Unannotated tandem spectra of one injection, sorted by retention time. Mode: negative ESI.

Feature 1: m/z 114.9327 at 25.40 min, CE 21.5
114.933	100
99.924	51
68.994	24
97.930	9
64.927	1

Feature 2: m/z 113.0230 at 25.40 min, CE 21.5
68.994	100

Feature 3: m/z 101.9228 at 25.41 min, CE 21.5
101.923	100
99.924	92

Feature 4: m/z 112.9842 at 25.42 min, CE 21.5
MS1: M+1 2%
68.994	100
112.984	11
69.944	3

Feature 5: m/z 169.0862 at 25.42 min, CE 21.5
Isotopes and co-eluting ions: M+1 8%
125.096	100
169.085	33
71.049	12
70.966	6
106.886	5

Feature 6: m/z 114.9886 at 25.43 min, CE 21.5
99.924	100
68.994	38
97.930	20
114.988	4

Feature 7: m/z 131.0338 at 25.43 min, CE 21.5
113.925	100
99.924	69
87.043	36
85.064	14
131.034	13
111.042	10
58.896	9

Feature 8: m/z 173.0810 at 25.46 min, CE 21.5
173.081	100
111.080	59
129.878	14
116.926	10
99.924	9
59.012	9
115.920	8
76.022	8

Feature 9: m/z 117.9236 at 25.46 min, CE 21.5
117.927	100
99.924	59
100.925	8
101.923	2

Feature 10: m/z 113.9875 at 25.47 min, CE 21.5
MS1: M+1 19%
68.994	100
69.998	89
113.988	20
97.930	11
59.049	4
57.033	2
80.026	2

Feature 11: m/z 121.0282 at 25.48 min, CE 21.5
121.028	100
70.082	22
70.086	15
109.069	4
94.028	4
112.059	4

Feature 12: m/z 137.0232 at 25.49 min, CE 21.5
70.104	100
137.023	85
93.033	76
93.044	43

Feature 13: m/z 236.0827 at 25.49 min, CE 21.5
178.040	100
70.053	78
176.025	63
236.081	30
174.009	30
70.057	30
103.919	23
91.930	20
203.940	14
194.035	13
219.791	12
116.928	12

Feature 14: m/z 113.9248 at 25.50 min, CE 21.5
113.925	100
69.998	88
68.994	85
97.930	11
59.049	2
95.860	2

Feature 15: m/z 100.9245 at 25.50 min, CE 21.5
100.925	100
78.020	1

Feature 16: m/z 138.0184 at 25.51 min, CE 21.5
138.019	100
108.020	9
129.927	4
52.990	3

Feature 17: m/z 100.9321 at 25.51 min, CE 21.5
100.932	100
100.925	43
99.924	32
100.962	1

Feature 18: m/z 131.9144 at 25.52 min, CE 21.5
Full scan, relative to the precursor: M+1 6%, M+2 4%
115.919	100
99.924	13
100.932	6

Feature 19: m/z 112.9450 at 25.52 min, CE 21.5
68.994	100

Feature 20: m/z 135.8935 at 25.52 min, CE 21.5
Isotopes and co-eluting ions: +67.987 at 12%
135.893	100
71.128	12
71.132	10
71.122	5
91.463	3
121.245	3

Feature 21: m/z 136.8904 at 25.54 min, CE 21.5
136.890	100
93.033	7
93.045	2

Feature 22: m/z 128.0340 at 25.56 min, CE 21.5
128.034	100
71.129	95
71.132	53
71.123	29
118.717	26
57.157	21

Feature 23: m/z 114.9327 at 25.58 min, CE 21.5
114.933	100
99.924	38
68.994	30
97.930	11

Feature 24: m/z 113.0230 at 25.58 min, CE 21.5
68.994	100

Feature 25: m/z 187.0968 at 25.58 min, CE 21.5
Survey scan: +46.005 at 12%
187.097	100
125.096	41
159.893	19
158.892	15
143.898	14
142.897	11
115.919	8
99.924	7
116.928	4

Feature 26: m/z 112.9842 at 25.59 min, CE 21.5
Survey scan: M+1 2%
68.994	100
112.984	10

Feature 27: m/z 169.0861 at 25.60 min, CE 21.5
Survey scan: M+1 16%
125.096	100
169.086	33
125.060	10
79.973	6
71.049	6
123.986	6
89.079	5

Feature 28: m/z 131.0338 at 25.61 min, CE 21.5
113.925	100
69.922	76
99.924	57
87.044	31
69.927	25
131.034	14

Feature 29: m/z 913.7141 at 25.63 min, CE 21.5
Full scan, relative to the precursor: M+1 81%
194.797	100
668.500	99
123.092	99
486.006	94
68.880	84

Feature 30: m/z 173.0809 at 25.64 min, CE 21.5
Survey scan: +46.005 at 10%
173.081	100
111.080	62
59.013	8
71.911	7

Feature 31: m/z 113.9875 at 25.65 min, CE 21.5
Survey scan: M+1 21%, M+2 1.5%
68.994	100
69.998	83
113.988	15
97.930	8
59.049	2

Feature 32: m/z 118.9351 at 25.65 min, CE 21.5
100.925	100
101.923	23
79.034	14

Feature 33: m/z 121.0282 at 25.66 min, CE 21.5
121.028	100
82.050	3
78.911	3
95.075	3

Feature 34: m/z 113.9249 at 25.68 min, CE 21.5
68.994	100
69.998	89
113.925	83
97.930	10
57.033	4
59.049	3

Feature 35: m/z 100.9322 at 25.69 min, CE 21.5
100.932	100
85.939	1

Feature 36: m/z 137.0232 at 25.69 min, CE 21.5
93.033	100
137.023	70
93.044	52
129.885	24
59.929	21

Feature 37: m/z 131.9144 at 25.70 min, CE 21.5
115.919	100
99.924	14
100.932	5

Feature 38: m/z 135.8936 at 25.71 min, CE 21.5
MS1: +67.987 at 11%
135.893	100
69.551	64
97.267	6
61.190	4
52.735	4
63.708	4
55.271	4
104.108	3

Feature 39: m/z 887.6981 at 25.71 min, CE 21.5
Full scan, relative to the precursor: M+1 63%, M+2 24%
701.643	100
694.385	99
714.732	97
115.022	96
277.758	91
63.069	88

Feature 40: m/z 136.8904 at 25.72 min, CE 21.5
136.891	100
93.033	8
93.044	4
108.939	1
102.897	1
115.067	1
85.055	1

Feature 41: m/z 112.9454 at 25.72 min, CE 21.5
68.994	100

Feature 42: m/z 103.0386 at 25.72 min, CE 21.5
57.033	100
59.049	25
103.038	24

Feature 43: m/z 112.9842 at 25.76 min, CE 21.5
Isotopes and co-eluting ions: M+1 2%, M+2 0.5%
68.994	100
112.984	9

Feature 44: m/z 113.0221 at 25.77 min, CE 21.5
68.994	100

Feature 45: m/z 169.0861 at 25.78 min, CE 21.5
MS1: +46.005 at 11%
125.096	100
169.086	44
71.049	9
125.059	8
150.032	7
80.028	6
53.068	6
105.122	6

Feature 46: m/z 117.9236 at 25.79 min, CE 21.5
117.927	100
99.924	62
100.924	9

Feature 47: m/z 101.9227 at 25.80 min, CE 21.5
101.923	100
99.924	72

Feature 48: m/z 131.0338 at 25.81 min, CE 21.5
113.925	100
70.083	65
99.924	48
87.044	30
131.034	10
85.064	8
88.031	7

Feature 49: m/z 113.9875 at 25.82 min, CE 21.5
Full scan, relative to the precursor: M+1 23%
68.994	100
69.998	87
113.988	21
97.930	17
59.049	4

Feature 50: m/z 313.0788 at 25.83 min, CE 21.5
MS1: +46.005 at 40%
91.021	100
144.923	17
75.007	11
115.919	9
297.046	6
74.989	6
100.932	4
163.840	4
115.047	3
176.979	3
59.062	3
144.084	3
67.068	3
166.177	3
167.111	3
53.966	3

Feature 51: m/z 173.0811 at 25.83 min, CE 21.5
173.081	100
111.080	65
129.878	47
116.927	15
115.919	13
135.984	10
82.073	9

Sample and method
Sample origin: Solanum lycopersicum
Instrument: Thermo Q Exactive Plus Orbitrap
Study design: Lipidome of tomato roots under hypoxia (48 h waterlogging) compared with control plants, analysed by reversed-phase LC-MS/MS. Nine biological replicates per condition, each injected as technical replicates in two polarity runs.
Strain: Moneymaker
Method: C30 reversed phase, negative mode
Material: roots
Treatment: hypoxia (48 h waterlogging)
Extract: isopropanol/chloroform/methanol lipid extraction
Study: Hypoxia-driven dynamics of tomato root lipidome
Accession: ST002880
